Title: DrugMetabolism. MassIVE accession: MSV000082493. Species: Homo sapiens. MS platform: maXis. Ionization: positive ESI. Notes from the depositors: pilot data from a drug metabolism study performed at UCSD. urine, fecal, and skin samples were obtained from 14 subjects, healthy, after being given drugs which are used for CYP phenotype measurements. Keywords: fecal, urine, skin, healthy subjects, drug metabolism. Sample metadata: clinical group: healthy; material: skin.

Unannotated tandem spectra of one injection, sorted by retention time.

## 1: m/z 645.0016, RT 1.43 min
mz,rel_int
337.1180,100
351.0471,54
151.0532,49
429.9991,48
224.0891,44
622.0478,43
115.0330,41
574.9493,34
149.0526,33
213.1031,33

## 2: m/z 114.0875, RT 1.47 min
mz,rel_int
114.0882,100
108.9349,5
90.9450,5
91.0522,4

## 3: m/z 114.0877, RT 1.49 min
mz,rel_int
114.0889,100
100.9404,5
90.9436,5

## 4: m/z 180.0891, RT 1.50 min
mz,rel_int
180.0886,100
171.0846,86
125.0923,12
129.0346,11
170.0854,10
152.0561,10
166.0564,9
116.9785,8
135.0536,8
159.0874,8

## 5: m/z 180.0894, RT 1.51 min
mz,rel_int
171.0847,100
180.0880,81
125.0959,17
162.0782,13
144.0606,8
168.0510,5
118.0416,4
161.0554,4
159.0850,4
143.1084,4

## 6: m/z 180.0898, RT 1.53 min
mz,rel_int
171.0845,100
180.0885,71
162.0816,12
143.1045,8
126.0982,4
175.0250,4
125.0925,4
151.0640,4
143.0427,4
160.0583,4

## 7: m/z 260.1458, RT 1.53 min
mz,rel_int
171.0850,100
180.0888,88
217.0771,22
143.1060,19
126.0958,15
165.9939,15
201.9927,13
125.0931,12
243.0329,11
181.0792,10

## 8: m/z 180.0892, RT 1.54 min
mz,rel_int
171.0842,100
180.0889,83
162.0800,22
125.0909,6
114.9982,5
162.1818,5
144.0619,5
107.0877,4
139.9716,4
151.0655,4

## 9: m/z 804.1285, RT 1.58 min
mz,rel_int
183.0983,100
644.0113,13
184.1004,11
181.0773,4
430.4699,3
321.9796,2
641.9904,2
532.8104,2
143.1056,2

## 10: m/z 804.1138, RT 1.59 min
mz,rel_int
183.0990,100
184.0998,19
644.0087,12
622.0201,4
441.5245,3
198.9724,3
660.7881,3
643.4464,2
550.0111,2
570.7974,2

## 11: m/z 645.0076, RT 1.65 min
mz,rel_int
645.0131,100
547.8250,82
427.0191,50
194.0902,45
285.0474,43
444.9983,43
519.3651,43
155.0095,42
516.4152,40
538.9849,38

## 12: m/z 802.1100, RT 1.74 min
mz,rel_int
181.0834,100
183.0985,21
644.0118,10
182.0789,8
645.0197,6
496.5550,5
608.5342,5
705.7377,5
497.1566,5
180.0332,4

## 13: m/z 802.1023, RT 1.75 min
mz,rel_int
181.0819,100
183.1003,13
644.0099,10
182.0831,8
465.3738,5
611.6797,4
184.0947,3
514.9160,3
383.0882,3
515.0873,2

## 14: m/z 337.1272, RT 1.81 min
mz,rel_int
181.0818,100
170.9089,7
180.0660,6
149.0866,6
209.0390,6
292.9598,6
311.0580,6
101.0527,5
215.0617,5
335.2317,5

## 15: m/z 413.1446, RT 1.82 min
mz,rel_int
413.1419,100
149.0563,11
306.0238,10
341.0344,8
411.1205,8
356.4219,8
251.0945,8
241.0130,8
354.9983,7
281.0978,7

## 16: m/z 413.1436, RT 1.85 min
mz,rel_int
413.1416,100
145.0061,11
207.9867,11
251.0841,11
229.0829,9
374.9253,9
356.4142,9
367.1141,8
255.1237,8
281.9165,8

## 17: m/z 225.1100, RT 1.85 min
mz,rel_int
225.1110,100
196.0908,12
186.9619,10
131.0774,9
149.0927,9
152.0690,9
200.9504,9
184.9787,8
174.9761,7
203.0618,7

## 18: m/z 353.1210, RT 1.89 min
mz,rel_int
353.1190,100
334.9838,10
159.0491,10
236.0044,10
290.9906,9
180.1017,8
238.0078,8
195.0068,8
295.0579,8
245.8406,7

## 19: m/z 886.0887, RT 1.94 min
mz,rel_int
265.0691,100
644.0095,29
266.0710,15
645.0089,9
265.1411,8
661.3369,6
532.6962,5
696.9466,5
262.0975,4
353.0807,4

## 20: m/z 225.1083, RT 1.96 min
mz,rel_int
225.1101,100
200.9777,14
207.0950,11
209.0816,9
149.0131,8
179.9775,8
205.0931,8
209.1430,8
223.0913,8
131.9682,7

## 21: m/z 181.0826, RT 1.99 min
mz,rel_int
181.0816,100
159.9663,18
133.0260,10
141.9552,9
125.0520,5
123.0791,4
131.9692,4
99.9410,3
163.0770,3
125.0866,3

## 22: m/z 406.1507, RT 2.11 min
mz,rel_int
303.0851,100
151.0363,21
304.0887,13
104.0649,13
233.0818,8
305.0978,6
335.0427,6
123.0392,5
163.0424,5
248.0439,5

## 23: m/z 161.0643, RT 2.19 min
mz,rel_int
161.0604,100
139.0495,27
105.0268,9
149.0518,8
125.0532,8
139.0214,8
142.0658,8
142.9998,6

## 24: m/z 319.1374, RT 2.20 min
mz,rel_int
319.1378,100
261.1337,14
149.0556,10
150.0597,8
81.0721,7
241.9769,7
238.0413,6
233.1211,6
263.0984,6
244.0791,6

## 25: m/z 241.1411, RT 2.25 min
mz,rel_int
241.1385,100
223.0937,12
127.0753,12
201.0201,12
97.0258,11
217.0394,10
165.1247,9
123.0796,9
149.0582,9
185.0514,9

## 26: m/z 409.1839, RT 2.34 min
mz,rel_int
391.1906,100
167.0677,67
249.1070,65
341.2520,57
281.0585,55
407.2173,52
137.0642,50
256.0447,50
319.0851,48
392.2017,48

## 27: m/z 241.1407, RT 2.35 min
mz,rel_int
241.1413,100
223.1247,9
165.0888,6
126.0513,6
166.0341,4
115.0350,4
117.0904,4
137.0170,4
135.0765,4
198.1193,4

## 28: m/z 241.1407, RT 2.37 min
mz,rel_int
241.1425,100
223.1092,13
174.9695,13
126.0513,10
169.9997,7
164.0774,6
228.1022,6
197.1176,6
179.0630,6
229.0367,6

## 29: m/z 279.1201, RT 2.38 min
mz,rel_int
279.1190,100
244.1015,8
255.0272,8
224.0538,6
205.0959,6
235.0229,6
147.0956,5
149.1264,5
202.0366,5
168.0997,5

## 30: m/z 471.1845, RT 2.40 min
mz,rel_int
283.1528,100
471.1845,99
283.1153,50
411.1310,9
285.1268,8
468.1924,8
273.0430,7
469.2002,6
243.0889,6
209.0838,6

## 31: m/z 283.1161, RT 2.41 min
mz,rel_int
283.1173,100
265.1392,42
281.1406,22
266.1432,9
271.1013,8
223.0037,7
259.0197,7
241.0187,6
202.1159,6
212.9923,6

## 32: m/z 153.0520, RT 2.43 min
mz,rel_int
153.0540,100
125.0581,53
125.0915,19
93.0290,19
105.0307,9
140.0402,8
107.0798,8
79.0490,7
135.0682,7
93.0613,7

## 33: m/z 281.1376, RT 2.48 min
mz,rel_int
281.1336,100
265.1415,29
266.1435,10
181.0837,7
211.0359,5
210.0397,5
264.1732,5
238.9381,5
148.0422,5
226.9526,5

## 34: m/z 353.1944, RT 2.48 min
mz,rel_int
353.1935,100
351.1758,30
351.1432,20
179.0752,10
84.0396,9
224.1047,9
183.0891,8
189.1005,8
277.0451,7
285.0417,7

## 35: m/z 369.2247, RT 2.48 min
mz,rel_int
369.2300,100
367.2021,19
367.1579,16
351.2205,15
232.1161,10
269.0061,9
222.9548,9
259.0934,7
351.1688,7
349.1991,6

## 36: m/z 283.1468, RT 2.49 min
mz,rel_int
283.1509,100
265.1416,21
281.1367,20
191.0567,6
209.0806,6
194.2152,5
227.0507,3
196.0697,3
171.0682,3
187.1128,3

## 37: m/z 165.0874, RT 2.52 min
mz,rel_int
165.0850,100
95.0229,6
153.0771,6
106.0400,5
123.0769,4
163.0263,4
123.0222,4

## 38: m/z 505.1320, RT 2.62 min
mz,rel_int
505.1328,100
267.1564,12
209.1527,11
191.1413,9
265.1077,7
281.1374,6
192.1427,5
181.0472,5
263.1203,4
380.1770,4

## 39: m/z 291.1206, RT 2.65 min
mz,rel_int
291.1211,100
273.1182,14
211.1503,10
249.1690,10
147.1162,9
220.1293,9
249.1080,8
197.1342,8
271.0286,7
137.0466,7

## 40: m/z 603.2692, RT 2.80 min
mz,rel_int
415.1645,100
416.1674,21
263.0805,13
245.0697,9
227.0611,6
417.1655,4
433.1752,3

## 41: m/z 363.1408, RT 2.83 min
mz,rel_int
363.1416,100
361.1705,26
183.1059,24
195.1051,22
195.0882,20
163.0771,19
179.0696,16
343.1304,16
265.1438,15
167.0716,14

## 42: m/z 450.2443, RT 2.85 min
mz,rel_int
450.2463,100
447.7334,8
447.2353,6
393.2195,5
187.7984,5
187.1175,4
351.0940,4
166.0862,4
205.0917,4
210.1087,4

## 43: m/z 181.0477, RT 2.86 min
mz,rel_int
181.0484,100
171.0678,18
139.1114,7
160.0578,7
162.0612,7
121.0926,6
164.1179,6
145.1010,6
149.0092,6
164.0670,5

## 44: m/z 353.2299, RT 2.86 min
mz,rel_int
353.2310,100
351.1762,56
351.2132,21
341.1122,8
336.2248,7
333.1671,7
280.1346,6
335.2192,6
177.0898,5
105.0265,4

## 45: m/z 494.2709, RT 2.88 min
mz,rel_int
494.2714,100
151.0372,19
185.0777,9
313.0916,9
169.0454,6
295.0844,6
492.2657,5
491.7644,5
283.1536,4
491.2643,4

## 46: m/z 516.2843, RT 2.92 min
mz,rel_int
516.2826,100
211.1688,67
307.1490,27
193.1569,19
191.1377,19
137.0930,13
205.9246,13
145.0512,13
305.1365,13
209.1534,12

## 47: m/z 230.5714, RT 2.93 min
mz,rel_int
105.0296,100
215.0214,37
149.0568,26
207.0527,26
197.0115,25
179.0003,23
160.9884,17
225.0633,16
163.0270,13
181.0360,11

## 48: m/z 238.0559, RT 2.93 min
mz,rel_int
105.0295,100
149.0574,70
182.9690,15
150.0623,14
212.9822,13
81.0297,9
106.0322,8
196.9554,8
151.1127,7
87.0376,6

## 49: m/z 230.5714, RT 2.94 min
mz,rel_int
105.0299,100
197.0115,41
215.0233,36
207.0528,25
149.0560,25
145.0166,23
160.9881,18
179.0012,15
225.0679,15
163.0244,8

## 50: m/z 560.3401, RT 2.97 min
mz,rel_int
177.1124,100
351.1830,74
89.0570,73
221.1361,72
337.1082,66
349.1618,65
351.2095,57
133.0848,55
155.0960,55
352.1790,41

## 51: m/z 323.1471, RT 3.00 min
mz,rel_int
323.1466,100
321.1650,3
287.1591,2
207.0743,2
306.2000,2
132.0391,2
307.1902,2
279.1422,2
149.0639,2
75.0402,2

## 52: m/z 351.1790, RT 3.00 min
mz,rel_int
351.1784,100
235.0910,75
349.1653,35
349.1994,29
235.1364,13
137.0938,9
293.1352,8
293.1988,7
181.0878,7
290.0796,7

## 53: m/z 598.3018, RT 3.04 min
mz,rel_int
184.0717,100
598.3005,80
595.3411,31
596.3523,26
337.1046,16
351.2144,14
283.0848,14
595.3099,14
109.0601,10
151.0701,9

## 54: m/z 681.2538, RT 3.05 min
mz,rel_int
681.2589,100
337.1050,38
351.2127,32
144.0762,23
177.1116,19
363.1815,18
205.0450,17
367.1987,15
482.7913,15
365.1357,15

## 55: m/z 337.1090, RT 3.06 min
mz,rel_int
337.1049,100
335.1815,24
335.2151,4
155.1013,2
95.0804,2
101.0633,2
163.0305,2
207.1425,2
229.0867,2
335.1162,2

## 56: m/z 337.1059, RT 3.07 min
mz,rel_int
337.1046,100
335.1834,27
149.0952,2
251.0808,2
303.1607,2
334.2076,2
335.1039,2
189.1241,1
105.0330,1
263.1639,1

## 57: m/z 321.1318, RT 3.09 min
mz,rel_int
321.1288,100
319.1243,30
319.1514,18
265.0965,17
213.1607,14
303.1655,11
155.1048,10
166.0866,10
215.0687,9
235.0848,9

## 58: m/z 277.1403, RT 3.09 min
mz,rel_int
277.1429,100
182.0824,17
259.1728,16
202.0956,15
247.0969,15
121.0581,14
187.0948,13
235.0907,12
122.0920,11
191.0979,11

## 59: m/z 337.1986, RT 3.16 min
mz,rel_int
337.2000,100
335.1816,26
207.2210,3
107.0449,3
123.0478,3
216.0171,3
198.0886,3
239.0533,3
246.1520,3
215.1019,2

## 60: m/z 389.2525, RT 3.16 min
mz,rel_int
389.2497,100
285.0867,8
293.2175,7
387.1994,7
149.0862,7
155.0359,7
229.1651,6
203.0826,6
287.1680,6
222.1216,5

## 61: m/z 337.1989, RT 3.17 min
mz,rel_int
337.1977,100
335.1843,14
123.0439,4
265.1401,3
223.1279,2
287.8480,2
101.0587,2
111.0755,2
122.0651,2
131.9990,2

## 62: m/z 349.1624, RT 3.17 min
mz,rel_int
349.1624,100
321.0964,24
347.1481,15
207.0963,12
147.1134,10
123.0779,9
290.1808,9
333.2302,9
249.1508,9
312.1059,8

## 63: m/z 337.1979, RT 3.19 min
mz,rel_int
337.1994,100
335.1831,37
335.2191,8
303.1522,8
192.0790,5
209.1627,5
220.0826,5
176.0327,4
107.0805,4
160.0172,4

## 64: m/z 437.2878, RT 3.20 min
mz,rel_int
435.2359,100
437.2846,79
275.1533,10
351.1452,10
173.1158,9
359.1797,9
345.0979,9
434.2759,8
269.1282,7
276.1000,7

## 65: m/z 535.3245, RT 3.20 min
mz,rel_int
535.3202,100
337.1040,48
533.2828,35
533.3201,21
359.0785,16
365.1327,15
501.2189,15
532.2349,14
153.0526,13
458.1872,13

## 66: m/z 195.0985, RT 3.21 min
mz,rel_int
195.0990,100
81.0648,12
157.0727,10
149.0693,9
137.0929,9
157.0468,7
137.1336,6
135.0428,6
176.1093,6
179.0971,6

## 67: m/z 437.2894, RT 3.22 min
mz,rel_int
437.2856,100
435.2386,59
369.1325,9
399.1453,8
419.2755,7
265.1378,7
283.0336,6
155.1023,5
203.1321,5
319.1563,4

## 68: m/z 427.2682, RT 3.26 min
mz,rel_int
427.2675,100
425.2122,25
425.2498,23
379.2002,11
285.0122,10
153.0531,9
219.1355,8
391.2446,8
81.0646,7
351.2131,7

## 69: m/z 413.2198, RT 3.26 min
mz,rel_int
413.2147,100
377.2336,25
411.1995,24
125.0967,17
411.2432,16
380.2154,15
397.2648,14
157.1257,12
359.6788,12
123.0732,11

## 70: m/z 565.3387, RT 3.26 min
mz,rel_int
563.3588,100
563.2796,32
337.0991,25
560.1511,25
335.1926,25
89.0551,18
250.8089,17
549.3069,16
267.0521,15
449.1888,15

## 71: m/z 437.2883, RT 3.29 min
mz,rel_int
437.2873,100
435.2362,47
419.2754,5
237.1482,4
264.0937,4
319.1547,3
348.2047,3
178.0867,3
227.0767,3
293.1372,3

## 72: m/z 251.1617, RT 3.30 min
mz,rel_int
251.1609,100
164.0805,5
169.0722,5
233.1562,4
234.1533,4
168.0087,4
223.1298,4
244.1325,3
210.0846,3
220.0739,3

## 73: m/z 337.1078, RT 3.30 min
mz,rel_int
337.1053,100
335.1822,40
265.0756,3
212.0923,3
241.1205,2
235.1296,2
263.1264,2
135.0398,2
149.0542,2
95.0448,2

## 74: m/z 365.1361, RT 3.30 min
mz,rel_int
365.1364,100
363.2152,37
363.1815,12
267.1150,7
123.0819,5
285.0631,5
161.0910,5
155.1112,5
251.0958,4
275.0903,4

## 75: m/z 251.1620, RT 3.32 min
mz,rel_int
251.1649,100
233.1456,13
163.0602,7
192.0503,7
229.0975,7
232.1139,7
160.0709,6
235.1372,6
207.1553,6
244.1208,5

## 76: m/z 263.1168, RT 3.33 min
mz,rel_int
261.1090,100
263.1187,51
139.0351,6
229.1454,5
232.1170,5
145.1044,4
261.0303,4
172.9951,4
199.0541,4
163.1135,3

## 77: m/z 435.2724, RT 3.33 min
mz,rel_int
435.2727,100
433.2170,18
433.2574,16
319.1553,5
321.1577,4
177.1234,4
227.1452,3
109.0969,3
417.2610,3
377.2224,3

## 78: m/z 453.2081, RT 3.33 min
mz,rel_int
451.2666,100
335.1819,56
453.2062,46
225.1087,13
393.2230,11
209.0771,10
450.2509,9
336.1807,9
377.1916,8
451.1951,7

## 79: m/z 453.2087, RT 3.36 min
mz,rel_int
453.2083,100
451.2653,81
335.1838,20
451.1882,12
309.1677,9
310.1717,9
393.2306,7
377.1971,6
193.1246,5
235.0986,5

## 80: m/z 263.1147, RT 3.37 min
mz,rel_int
261.1095,100
263.1144,24

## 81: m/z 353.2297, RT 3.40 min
mz,rel_int
353.2302,100
351.2182,18
351.1705,6
194.1152,4
241.1003,4
138.0420,4
171.1011,4
209.1071,4
329.0599,4
333.1665,4

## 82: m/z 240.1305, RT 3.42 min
mz,rel_int
163.0737,100
105.0294,22
117.0875,10
164.0770,7

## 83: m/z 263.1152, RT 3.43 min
mz,rel_int
261.1092,100
263.1166,31
105.0287,3

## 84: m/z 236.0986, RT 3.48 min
mz,rel_int
163.0742,100
236.0971,75
125.0936,54
105.0303,29
227.0580,20
215.0269,15
115.0762,13
97.0598,12
169.0149,12
83.0829,11

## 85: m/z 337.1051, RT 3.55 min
mz,rel_int
337.1066,100
335.2204,12
335.1873,8
335.1515,4
335.1162,3
199.0256,2
250.1103,2
197.1492,2
228.1240,2
321.1440,2

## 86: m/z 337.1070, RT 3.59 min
mz,rel_int
337.1055,100
335.1820,11
335.2131,3
168.9789,2
143.0963,2
234.9660,2
123.0858,2
222.1154,2
192.0760,2
226.1614,2

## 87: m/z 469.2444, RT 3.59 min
mz,rel_int
469.2399,100
261.1078,40
467.2602,26
467.2210,23
466.2390,20
123.0402,18
167.0698,15
466.2893,15
227.1661,14
197.1144,13

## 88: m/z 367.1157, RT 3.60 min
mz,rel_int
365.1346,100
365.1914,53
365.2330,32
367.1140,18
233.0750,11
99.0392,8
289.1880,7
334.0821,7
129.0557,6
177.0927,6

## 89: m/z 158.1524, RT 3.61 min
mz,rel_int
158.1510,100
137.0916,10
139.1161,10
121.1011,9
135.9395,8
135.0402,7

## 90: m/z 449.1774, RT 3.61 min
mz,rel_int
449.1805,100
429.2473,28
133.0627,26
447.2406,23
227.1263,20
241.1476,18
411.2406,18
245.1386,17
430.2554,16
203.1251,12

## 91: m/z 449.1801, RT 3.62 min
mz,rel_int
449.1790,100
429.2497,10
447.2348,9
447.2736,9
333.0977,8
241.1407,6
227.1266,5
259.1568,4
411.2395,4
245.1428,3

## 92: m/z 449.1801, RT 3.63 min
mz,rel_int
449.1786,100
447.2408,17
447.2078,11
447.2851,7
429.2596,7
227.1297,6
203.1293,5
163.0718,5
223.0717,5
133.0577,4

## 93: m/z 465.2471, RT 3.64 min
mz,rel_int
465.2452,100
463.2298,19
463.2609,18
165.0926,6
183.0996,5
144.0925,5
333.2039,4
421.1482,4
121.0987,4
177.0571,4

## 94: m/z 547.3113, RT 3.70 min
mz,rel_int
545.3453,100
337.1097,81
529.2886,57
401.2156,56
373.2265,50
157.0840,45
359.2132,44
341.1998,38
171.0984,31
545.2213,31

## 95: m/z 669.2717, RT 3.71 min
mz,rel_int
669.2767,100
667.3442,17
609.2499,15
666.3268,15
353.0989,10
595.6711,8
489.2169,8
407.0627,7
527.2460,7
610.2360,7

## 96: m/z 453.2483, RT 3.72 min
mz,rel_int
453.2467,100
451.2616,18
227.1266,11
261.1075,7
181.0865,6
433.2608,5
149.0969,4
444.7120,4
256.1483,4
171.0791,4

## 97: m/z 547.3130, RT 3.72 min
mz,rel_int
337.1029,100
545.3552,64
227.1246,58
359.2135,56
401.2225,39
269.1696,38
529.3054,38
545.2811,38
335.1550,37
199.0930,36

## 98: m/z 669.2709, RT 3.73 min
mz,rel_int
669.2748,100
337.1056,55
353.0992,34
609.2525,33
610.2557,13
338.1051,12
667.3683,10
337.1975,10
227.1487,8
354.1049,6

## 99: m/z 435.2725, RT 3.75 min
mz,rel_int
435.2724,100
433.2593,24
335.1832,4
417.2413,3
292.1469,3
293.1764,3
261.0421,2
357.2023,2
291.1676,2
419.2448,2

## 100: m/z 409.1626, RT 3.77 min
mz,rel_int
409.1629,100
407.2437,32
349.1789,19
333.1653,15
347.1362,11
333.1997,11
250.1573,10
239.1239,9
137.1239,9
171.0716,9
